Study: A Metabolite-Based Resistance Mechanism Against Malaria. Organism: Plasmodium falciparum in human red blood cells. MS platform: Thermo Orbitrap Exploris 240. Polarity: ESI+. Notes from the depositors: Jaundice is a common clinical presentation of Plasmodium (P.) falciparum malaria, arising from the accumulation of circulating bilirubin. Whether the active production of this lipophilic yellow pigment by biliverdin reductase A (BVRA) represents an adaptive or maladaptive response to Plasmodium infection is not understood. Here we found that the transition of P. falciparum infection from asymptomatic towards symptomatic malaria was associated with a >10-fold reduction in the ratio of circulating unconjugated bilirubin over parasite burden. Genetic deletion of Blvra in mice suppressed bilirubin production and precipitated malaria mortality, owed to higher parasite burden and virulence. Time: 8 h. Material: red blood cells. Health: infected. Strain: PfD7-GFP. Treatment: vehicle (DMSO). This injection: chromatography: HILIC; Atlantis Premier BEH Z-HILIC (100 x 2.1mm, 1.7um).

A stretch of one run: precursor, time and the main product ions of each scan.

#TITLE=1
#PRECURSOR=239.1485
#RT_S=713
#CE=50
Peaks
70.0650[3392] 86.9767[2909] 89.0599[10000] 131.1181[5135] 133.0852[4357]

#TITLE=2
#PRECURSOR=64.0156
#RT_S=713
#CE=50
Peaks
40.2437[9634] 43.9486[10000] 46.4462[7788] 53.0167[8496]

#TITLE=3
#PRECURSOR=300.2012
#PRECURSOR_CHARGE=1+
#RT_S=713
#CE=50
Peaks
50.3215[8257] 55.0161[7686] 59.4802[8945] 78.8359[7700] 89.0596[10000] 125.6368[8125] 143.4723[7856] 154.7591[9438]
186.7657[7441]

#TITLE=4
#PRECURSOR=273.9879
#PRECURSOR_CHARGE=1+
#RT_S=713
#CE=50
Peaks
56.4871[8457] 60.5735[8672] 133.9044[10000] 217.8265[8740]

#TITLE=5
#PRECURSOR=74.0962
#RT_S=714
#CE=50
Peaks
46.0650[1039] 74.0963[10000]

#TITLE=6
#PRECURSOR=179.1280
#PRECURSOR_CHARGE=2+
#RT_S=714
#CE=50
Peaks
58.0651[1050] 59.0730[818] 60.0807[1261] 67.0542[2954] 70.0651[4187] 84.0807[10000] 85.0646[1436] 92.0782[2075]
96.0806[1250] 97.0886[648] 124.0756[1216] 141.1021[581] 142.0861[573] 147.6123[2639] 152.0706[3145] 169.0972[1136]
179.1282[3538] 183.1489[1075] 228.1707[3638] 229.1540[2336] 254.1872[586] 340.2220[1248]

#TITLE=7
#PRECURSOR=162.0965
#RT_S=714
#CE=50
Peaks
87.0737[754] 98.0615[635] 108.0861[631] 115.0879[10000] 131.0126[550] 157.8996[587] 162.0967[1610]

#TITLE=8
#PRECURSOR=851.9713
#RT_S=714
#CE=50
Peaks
110.0717[10000] 384.1888[5127] 406.7579[5361] 712.6175[5698] 812.4590[5298]

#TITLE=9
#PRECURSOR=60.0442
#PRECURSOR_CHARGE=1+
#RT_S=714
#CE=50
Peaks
43.0178[3879] 60.0443[10000]

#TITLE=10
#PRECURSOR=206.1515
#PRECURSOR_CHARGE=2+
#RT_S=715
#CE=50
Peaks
58.0650[2952] 59.0730[223] 60.0807[966] 67.0542[140] 70.0651[1543] 84.0806[3118] 128.1067[290] 138.0911[535]
143.1546[254] 183.1491[398] 184.1566[355] 190.5437[137] 195.1495[131] 206.1517[10000] 240.1694[142] 241.1551[1170]

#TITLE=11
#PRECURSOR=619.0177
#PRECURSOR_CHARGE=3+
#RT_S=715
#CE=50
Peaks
157.0961[6733] 159.0919[7827] 178.5843[7095] 185.1651[10000] 186.2366[5356] 210.2853[6045] 233.7787[5312] 284.1258[6333]
574.4763[7061]

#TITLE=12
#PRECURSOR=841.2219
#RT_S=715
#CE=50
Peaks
429.6512[8774] 449.5264[8720] 456.6039[8573] 498.8231[8604] 529.7943[7061] 558.1155[8305] 562.0058[10000] 631.7461[8921]
697.9322[8073] 759.3936[8085] 806.4573[8970]

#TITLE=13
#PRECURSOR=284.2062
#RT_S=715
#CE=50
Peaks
51.7364[8804] 52.8567[8711] 58.3393[8540] 114.0918[10000] 119.4882[9336] 166.1963[8716] 177.1596[8979]

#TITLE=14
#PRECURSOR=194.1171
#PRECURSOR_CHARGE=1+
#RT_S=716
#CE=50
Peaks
58.0652[3086] 107.0491[3455] 135.0437[10000] 194.1176[5459]

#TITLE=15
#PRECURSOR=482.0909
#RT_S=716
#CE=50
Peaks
54.2861[5327] 55.8218[4900] 82.0722[4841] 98.8199[4871] 99.1674[4924] 137.0458[10000] 238.5312[4561] 310.2053[5615]

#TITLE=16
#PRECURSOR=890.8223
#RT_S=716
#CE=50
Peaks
766.9758[10000] 772.4154[9407]

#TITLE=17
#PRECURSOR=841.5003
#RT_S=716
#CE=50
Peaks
3072.9375[8110] 3291.1060[9551] 5681.9395[10000]

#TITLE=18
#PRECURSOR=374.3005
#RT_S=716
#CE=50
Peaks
51.2042[10000] 63.2991[9204]

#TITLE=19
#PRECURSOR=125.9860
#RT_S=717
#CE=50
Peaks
84.9598[7466] 85.0079[3745] 108.0443[10000] 109.9169[4512]

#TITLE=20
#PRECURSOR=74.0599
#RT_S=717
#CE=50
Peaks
46.0650[10000] 74.0600[474]

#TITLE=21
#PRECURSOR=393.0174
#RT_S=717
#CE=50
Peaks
58.0708[5439] 181.0103[10000] 303.9470[6436] 322.2516[9346]

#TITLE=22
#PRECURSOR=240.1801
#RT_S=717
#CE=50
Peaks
76.5156[8345] 83.9719[9751] 124.5654[10000] 152.1839[9136] 234.8957[8931]

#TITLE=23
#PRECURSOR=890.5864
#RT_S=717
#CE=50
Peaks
641.0544[9397] 863.3493[10000]

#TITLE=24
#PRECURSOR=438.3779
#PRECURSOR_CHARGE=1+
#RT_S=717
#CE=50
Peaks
74.2506[9033] 89.0598[9717] 109.5690[8066] 119.2171[8105] 124.5443[10000] 248.5139[9717]

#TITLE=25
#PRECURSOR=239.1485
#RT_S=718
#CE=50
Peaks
70.0648[2402] 89.0595[10000] 112.1535[2064] 152.0388[2349]

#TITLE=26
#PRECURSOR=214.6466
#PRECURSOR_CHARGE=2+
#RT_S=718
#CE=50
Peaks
53.1667[7676] 59.2339[7454] 107.0658[7722] 110.7892[8094] 124.0225[10000] 184.4894[8920] 385.3589[8110]

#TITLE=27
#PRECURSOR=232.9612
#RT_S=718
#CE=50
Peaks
55.9346[5034] 61.9995[6245] 97.0286[10000] 107.1449[5845] 131.0045[5317]

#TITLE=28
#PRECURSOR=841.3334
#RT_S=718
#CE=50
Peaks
402.9128[8606] 421.7639[8266] 449.1882[9807] 505.3671[9005] 531.8167[8725] 537.0025[9014] 549.4984[9606] 569.8065[8867]
580.3352[9514] 612.1165[9083] 617.7544[9404] 657.8581[8050] 660.1058[8353] 757.4725[10000] 806.2974[9651] 830.7367[8381]

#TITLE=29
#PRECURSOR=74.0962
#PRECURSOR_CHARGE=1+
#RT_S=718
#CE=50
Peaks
46.0650[1071] 74.0963[10000]

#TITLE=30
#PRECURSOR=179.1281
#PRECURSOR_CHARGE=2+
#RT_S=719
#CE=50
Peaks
50.0322[898] 54.1553[884] 58.0652[1216] 59.0731[1015] 60.0809[1199] 67.0542[3157] 70.0651[5005] 84.0807[10000]
85.0650[2549] 92.0784[2104] 124.0755[998] 147.6123[1183] 152.0712[3152] 179.1292[2139] 183.1482[1652] 217.8055[980]
228.1714[3320] 229.1552[2878] 324.4037[954] 340.2205[1379]

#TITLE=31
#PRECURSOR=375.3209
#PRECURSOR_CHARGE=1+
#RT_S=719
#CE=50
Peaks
70.5978[8853] 108.4099[8672] 129.9340[9150] 131.3330[10000] 157.7882[8467] 194.0456[8359]

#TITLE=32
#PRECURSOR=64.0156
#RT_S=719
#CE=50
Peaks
42.6594[10000] 44.9746[9497] 54.1273[8071] 60.4470[8633] 61.3685[8228]

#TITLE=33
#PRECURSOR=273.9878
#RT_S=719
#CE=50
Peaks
58.8954[9395] 94.5602[10000] 130.7777[9160] 184.8174[8979]

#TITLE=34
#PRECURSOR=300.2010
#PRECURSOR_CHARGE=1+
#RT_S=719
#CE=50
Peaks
55.9435[8154] 89.0599[10000] 100.3229[7993] 115.0357[9111] 121.2555[7729] 140.1915[8516] 176.5891[6719] 228.4313[9414]

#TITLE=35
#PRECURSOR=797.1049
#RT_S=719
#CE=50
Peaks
1673.2587[7817] 4202.9692[10000] 4981.5942[9922]

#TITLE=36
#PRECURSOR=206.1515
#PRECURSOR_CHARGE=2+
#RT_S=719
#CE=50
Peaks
50.2220[169] 58.0650[2725] 60.0808[828] 67.0540[185] 70.0652[1635] 72.8058[183] 84.0807[2671] 128.1072[217]
138.0917[259] 164.6763[169] 183.1489[312] 184.1568[502] 206.1518[10000] 235.2949[222] 240.1697[188] 241.1543[897]
284.1945[229]

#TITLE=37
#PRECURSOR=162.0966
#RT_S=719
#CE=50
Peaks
87.0740[1036] 98.0616[983] 100.0771[687] 115.0880[10000] 162.0971[1395]

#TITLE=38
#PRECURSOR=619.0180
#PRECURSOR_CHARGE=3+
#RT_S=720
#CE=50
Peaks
174.4923[6948] 180.3805[7207] 272.1360[10000] 557.9863[9102] 736.1660[9248] 1812.0051[9346]

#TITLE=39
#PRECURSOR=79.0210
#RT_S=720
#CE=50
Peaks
63.9979[1632] 79.0210[10000]

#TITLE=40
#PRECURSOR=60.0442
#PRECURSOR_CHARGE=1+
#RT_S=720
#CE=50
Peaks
42.0337[293] 43.0178[3721] 60.0443[10000]

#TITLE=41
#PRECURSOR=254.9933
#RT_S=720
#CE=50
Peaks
84.0365[4570] 93.0750[5415] 118.0296[4590] 155.9983[8374] 164.9993[5830] 183.0095[10000] 206.0255[6519] 237.1171[4548]

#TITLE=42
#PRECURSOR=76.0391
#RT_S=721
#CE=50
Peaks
76.0392[10000] 76.0946[5703]

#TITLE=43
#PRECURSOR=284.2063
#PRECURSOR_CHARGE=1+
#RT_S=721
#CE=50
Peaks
57.1949[9409] 84.6402[9038] 92.3439[8711] 94.3383[9907] 94.4437[9951] 96.8688[8735] 182.4846[9805] 182.6911[10000]

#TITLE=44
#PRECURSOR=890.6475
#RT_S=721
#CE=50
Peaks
406.8651[7878] 436.8441[8366] 470.4060[7764] 480.2332[10000] 496.2774[9024] 545.3493[9271] 577.6523[8071] 587.9525[9307]
667.0234[8306] 668.2678[8324] 755.5101[8608] 768.4389[8035] 786.8725[8463] 869.2879[8354]

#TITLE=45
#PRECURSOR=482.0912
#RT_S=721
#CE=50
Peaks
56.9541[9609] 107.0633[10000] 129.8916[9785] 248.1186[9546] 322.3402[9692]

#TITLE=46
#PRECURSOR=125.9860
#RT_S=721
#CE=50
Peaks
58.4689[5586] 80.5198[5859] 83.0587[5791] 84.9597[5645] 92.5614[5254] 108.0442[10000] 121.3543[5195]

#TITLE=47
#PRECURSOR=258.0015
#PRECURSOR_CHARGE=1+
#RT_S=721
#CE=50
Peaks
67.0826[2444] 75.8879[2164] 168.0069[10000] 168.9904[4287] 209.0348[4297]

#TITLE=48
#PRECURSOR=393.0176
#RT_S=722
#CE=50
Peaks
52.9874[6338] 134.0119[5854] 142.9483[10000] 181.0095[7583] 223.2227[6514] 256.9807[6147] 265.0023[6836]

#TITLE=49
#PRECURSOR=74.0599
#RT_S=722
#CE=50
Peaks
46.0651[10000] 74.0600[440]

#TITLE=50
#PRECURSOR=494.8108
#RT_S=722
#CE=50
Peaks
56.8160[8643] 75.3987[8032] 92.3173[8696] 130.6140[9536] 154.4267[8291] 260.9006[8696] 452.9415[10000]

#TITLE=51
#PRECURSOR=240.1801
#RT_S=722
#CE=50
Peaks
63.7857[9302] 70.7493[10000] 166.0290[8340]

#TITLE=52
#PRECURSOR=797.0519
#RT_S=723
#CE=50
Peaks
769.3838[10000]

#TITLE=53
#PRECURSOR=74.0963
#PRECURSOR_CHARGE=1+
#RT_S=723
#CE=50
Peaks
46.0651[1163] 74.0964[10000]

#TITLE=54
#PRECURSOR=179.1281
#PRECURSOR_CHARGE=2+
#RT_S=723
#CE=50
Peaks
67.0541[2930] 70.0655[6201] 84.0809[10000] 86.1402[2627] 99.4454[2358] 119.5196[2471] 152.0691[2834] 155.6548[2443]
228.1706[3213]

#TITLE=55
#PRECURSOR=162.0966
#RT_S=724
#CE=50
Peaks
87.0737[1053] 98.0612[769] 100.0771[830] 115.0880[10000] 162.0967[1693]

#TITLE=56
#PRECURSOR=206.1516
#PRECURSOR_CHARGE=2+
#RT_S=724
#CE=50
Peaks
58.0651[3865] 60.0809[1182] 70.0651[2283] 70.6961[453] 84.0807[5156] 130.0567[352] 138.0915[481] 146.1165[332]
155.7809[357] 155.9985[1055] 183.0071[401] 184.1568[585] 206.1518[10000] 222.6793[426] 241.1560[1577] 264.9141[470]
265.6612[380]

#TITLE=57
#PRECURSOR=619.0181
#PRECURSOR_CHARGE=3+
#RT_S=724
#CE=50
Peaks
330.4203[9009] 426.7572[8042] 437.1641[8081] 451.1304[8965] 470.9671[9727] 924.8860[10000]

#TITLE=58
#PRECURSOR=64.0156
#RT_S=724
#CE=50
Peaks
53.3275[8569] 56.1799[10000] 59.6352[8820] 61.5832[8894]

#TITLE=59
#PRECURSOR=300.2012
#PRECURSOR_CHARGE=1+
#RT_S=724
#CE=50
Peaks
59.7885[8892] 66.1486[10000] 80.4760[7578]

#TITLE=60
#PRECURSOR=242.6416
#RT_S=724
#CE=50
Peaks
80.0400[6704] 84.0808[10000] 126.4158[6470]
